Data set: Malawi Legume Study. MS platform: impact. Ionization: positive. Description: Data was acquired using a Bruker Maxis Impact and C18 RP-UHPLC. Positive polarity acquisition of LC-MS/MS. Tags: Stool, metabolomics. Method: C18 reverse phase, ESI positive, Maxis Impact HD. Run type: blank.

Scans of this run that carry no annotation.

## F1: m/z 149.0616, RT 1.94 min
m_z 84.959 rel 6; m_z 99.002 rel 8; m_z 102.971 rel 6; m_z 105.031 rel 18; m_z 123.968 rel 5; m_z 125.958 rel 12; m_z 130.095 rel 7; m_z 140.056 rel 8; m_z 142.988 rel 12; m_z 149.061 rel 100

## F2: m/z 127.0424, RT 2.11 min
m_z 84.958 rel 28; m_z 99.002 rel 4; m_z 102.970 rel 16; m_z 108.046 rel 8; m_z 120.981 rel 7; m_z 127.039 rel 100

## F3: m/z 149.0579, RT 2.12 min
m_z 90.010 rel 9; m_z 105.035 rel 7; m_z 107.027 rel 9; m_z 127.040 rel 9; m_z 130.007 rel 12; m_z 131.082 rel 5; m_z 135.037 rel 8; m_z 144.962 rel 6; m_z 144.979 rel 6; m_z 149.059 rel 100

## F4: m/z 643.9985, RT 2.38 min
m_z 191.093 rel 7; m_z 387.804 rel 7; m_z 452.285 rel 8; m_z 474.872 rel 8; m_z 514.017 rel 9; m_z 542.466 rel 8; m_z 548.641 rel 7; m_z 586.931 rel 9; m_z 592.643 rel 8; m_z 644.002 rel 100

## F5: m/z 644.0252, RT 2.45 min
m_z 259.857 rel 74; m_z 347.180 rel 79; m_z 385.345 rel 85; m_z 472.915 rel 87; m_z 509.515 rel 72; m_z 516.806 rel 74; m_z 541.019 rel 89; m_z 542.799 rel 68; m_z 568.588 rel 100; m_z 598.448 rel 74

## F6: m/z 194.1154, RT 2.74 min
m_z 105.044 rel 10; m_z 125.998 rel 11; m_z 133.918 rel 10; m_z 135.041 rel 13; m_z 150.092 rel 11; m_z 151.947 rel 9; m_z 163.072 rel 7; m_z 170.919 rel 9; m_z 170.974 rel 11; m_z 194.117 rel 100

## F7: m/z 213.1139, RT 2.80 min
m_z 125.982 rel 9; m_z 131.936 rel 10; m_z 143.996 rel 12; m_z 149.942 rel 9; m_z 155.971 rel 11; m_z 160.960 rel 10; m_z 177.012 rel 9; m_z 185.987 rel 19; m_z 191.065 rel 9; m_z 213.113 rel 100

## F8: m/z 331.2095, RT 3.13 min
m_z 149.059 rel 33; m_z 194.039 rel 5; m_z 211.020 rel 6; m_z 265.908 rel 5; m_z 274.959 rel 5; m_z 303.993 rel 6; m_z 304.021 rel 5; m_z 315.080 rel 5; m_z 329.193 rel 16; m_z 331.209 rel 100

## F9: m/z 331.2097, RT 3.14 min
m_z 95.033 rel 2; m_z 149.060 rel 16; m_z 219.899 rel 2; m_z 251.197 rel 3; m_z 290.969 rel 3; m_z 313.184 rel 3; m_z 315.200 rel 3; m_z 317.028 rel 3; m_z 329.193 rel 7; m_z 331.211 rel 100

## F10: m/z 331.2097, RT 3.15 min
m_z 149.061 rel 8; m_z 173.080 rel 3; m_z 212.922 rel 3; m_z 218.990 rel 3; m_z 225.094 rel 3; m_z 298.998 rel 3; m_z 311.112 rel 3; m_z 313.213 rel 3; m_z 329.194 rel 10; m_z 331.210 rel 100

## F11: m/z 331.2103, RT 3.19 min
m_z 105.062 rel 3; m_z 149.059 rel 14; m_z 183.139 rel 3; m_z 237.226 rel 4; m_z 269.975 rel 3; m_z 290.896 rel 3; m_z 290.961 rel 4; m_z 293.964 rel 3; m_z 329.187 rel 5; m_z 331.210 rel 100

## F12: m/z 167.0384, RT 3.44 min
m_z 84.926 rel 8; m_z 84.960 rel 100; m_z 85.103 rel 7; m_z 102.968 rel 10; m_z 120.979 rel 8; m_z 123.066 rel 9; m_z 125.988 rel 25; m_z 126.076 rel 8; m_z 143.995 rel 28; m_z 162.008 rel 11

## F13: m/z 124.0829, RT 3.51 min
m_z 84.961 rel 100; m_z 116.969 rel 25

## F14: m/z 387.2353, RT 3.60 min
m_z 137.071 rel 10; m_z 142.946 rel 10; m_z 154.021 rel 10; m_z 165.021 rel 14; m_z 281.099 rel 13; m_z 306.034 rel 10; m_z 366.872 rel 19; m_z 369.185 rel 10; m_z 385.292 rel 26; m_z 387.236 rel 100

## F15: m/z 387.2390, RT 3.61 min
m_z 124.007 rel 9; m_z 190.969 rel 9; m_z 194.124 rel 9; m_z 237.106 rel 11; m_z 313.906 rel 9; m_z 348.960 rel 11; m_z 363.027 rel 9; m_z 385.238 rel 10; m_z 385.303 rel 10; m_z 387.237 rel 100

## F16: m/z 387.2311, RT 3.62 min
m_z 110.056 rel 10; m_z 123.118 rel 9; m_z 206.907 rel 9; m_z 242.970 rel 8; m_z 292.000 rel 9; m_z 295.003 rel 12; m_z 315.908 rel 9; m_z 321.916 rel 12; m_z 353.280 rel 9; m_z 387.235 rel 100

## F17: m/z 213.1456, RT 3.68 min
m_z 145.018 rel 7; m_z 156.137 rel 8; m_z 160.918 rel 7; m_z 180.035 rel 8; m_z 185.156 rel 8; m_z 190.059 rel 8; m_z 191.040 rel 10; m_z 201.093 rel 9; m_z 202.106 rel 8; m_z 213.146 rel 100

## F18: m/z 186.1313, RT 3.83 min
m_z 84.959 rel 15; m_z 127.094 rel 23; m_z 146.100 rel 12; m_z 163.004 rel 11; m_z 163.115 rel 100; m_z 177.019 rel 15; m_z 180.020 rel 11; m_z 181.127 rel 33; m_z 181.953 rel 17; m_z 186.131 rel 35

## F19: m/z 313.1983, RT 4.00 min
m_z 86.082 rel 5; m_z 124.992 rel 5; m_z 127.079 rel 5; m_z 149.060 rel 36; m_z 168.007 rel 5; m_z 190.030 rel 6; m_z 198.038 rel 5; m_z 235.111 rel 6; m_z 235.925 rel 5; m_z 313.198 rel 100

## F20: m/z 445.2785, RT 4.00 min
m_z 103.052 rel 6; m_z 176.941 rel 7; m_z 213.016 rel 6; m_z 321.123 rel 7; m_z 355.950 rel 11; m_z 367.357 rel 12; m_z 396.846 rel 7; m_z 443.071 rel 8; m_z 443.324 rel 7; m_z 445.276 rel 100

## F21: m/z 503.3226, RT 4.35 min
m_z 293.072 rel 14; m_z 320.856 rel 10; m_z 354.116 rel 11; m_z 360.927 rel 14; m_z 395.478 rel 9; m_z 412.986 rel 11; m_z 422.867 rel 9; m_z 422.992 rel 11; m_z 483.162 rel 11; m_z 503.321 rel 100

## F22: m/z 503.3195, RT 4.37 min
m_z 241.024 rel 10; m_z 306.991 rel 11; m_z 338.942 rel 11; m_z 347.398 rel 11; m_z 358.930 rel 11; m_z 460.525 rel 13; m_z 469.027 rel 15; m_z 483.569 rel 10; m_z 483.704 rel 13; m_z 503.321 rel 100

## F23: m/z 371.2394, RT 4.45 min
m_z 146.993 rel 8; m_z 149.132 rel 10; m_z 191.017 rel 10; m_z 209.927 rel 10; m_z 212.981 rel 10; m_z 275.921 rel 10; m_z 330.999 rel 9; m_z 333.100 rel 8; m_z 338.869 rel 11; m_z 371.240 rel 100

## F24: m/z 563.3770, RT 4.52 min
m_z 218.002 rel 10; m_z 225.030 rel 10; m_z 256.970 rel 12; m_z 337.102 rel 15; m_z 463.076 rel 13; m_z 493.479 rel 10; m_z 509.970 rel 10; m_z 525.491 rel 11; m_z 526.993 rel 12; m_z 563.377 rel 100

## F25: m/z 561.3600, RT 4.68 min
m_z 162.919 rel 7; m_z 235.941 rel 13; m_z 290.062 rel 7; m_z 376.856 rel 7; m_z 390.396 rel 8; m_z 393.045 rel 7; m_z 399.233 rel 7; m_z 429.081 rel 7; m_z 452.897 rel 9; m_z 561.365 rel 100

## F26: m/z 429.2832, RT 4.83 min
m_z 141.087 rel 8; m_z 193.043 rel 13; m_z 336.942 rel 10; m_z 337.033 rel 8; m_z 360.922 rel 9; m_z 373.398 rel 9; m_z 375.101 rel 9; m_z 391.137 rel 15; m_z 426.139 rel 10; m_z 429.282 rel 100

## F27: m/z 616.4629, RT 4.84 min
m_z 212.914 rel 92; m_z 220.023 rel 57; m_z 245.935 rel 78; m_z 262.891 rel 75; m_z 267.939 rel 100; m_z 274.932 rel 76; m_z 287.945 rel 65; m_z 309.945 rel 65; m_z 597.046 rel 90; m_z 607.526 rel 71

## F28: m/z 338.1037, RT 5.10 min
m_z 84.959 rel 37; m_z 142.014 rel 38; m_z 175.047 rel 28; m_z 197.080 rel 28; m_z 202.991 rel 29; m_z 256.945 rel 24; m_z 277.098 rel 26; m_z 283.908 rel 26; m_z 297.148 rel 27; m_z 338.105 rel 100

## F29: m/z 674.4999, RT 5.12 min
m_z 117.095 rel 76; m_z 252.926 rel 58; m_z 254.944 rel 73; m_z 359.227 rel 64; m_z 379.455 rel 91; m_z 498.925 rel 62; m_z 503.555 rel 100; m_z 525.156 rel 60; m_z 577.044 rel 69; m_z 579.971 rel 89

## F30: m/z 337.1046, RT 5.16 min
m_z 168.858 rel 5; m_z 201.011 rel 5; m_z 210.962 rel 6; m_z 272.041 rel 6; m_z 290.073 rel 5; m_z 291.906 rel 6; m_z 294.986 rel 6; m_z 304.002 rel 6; m_z 335.219 rel 9; m_z 337.107 rel 100
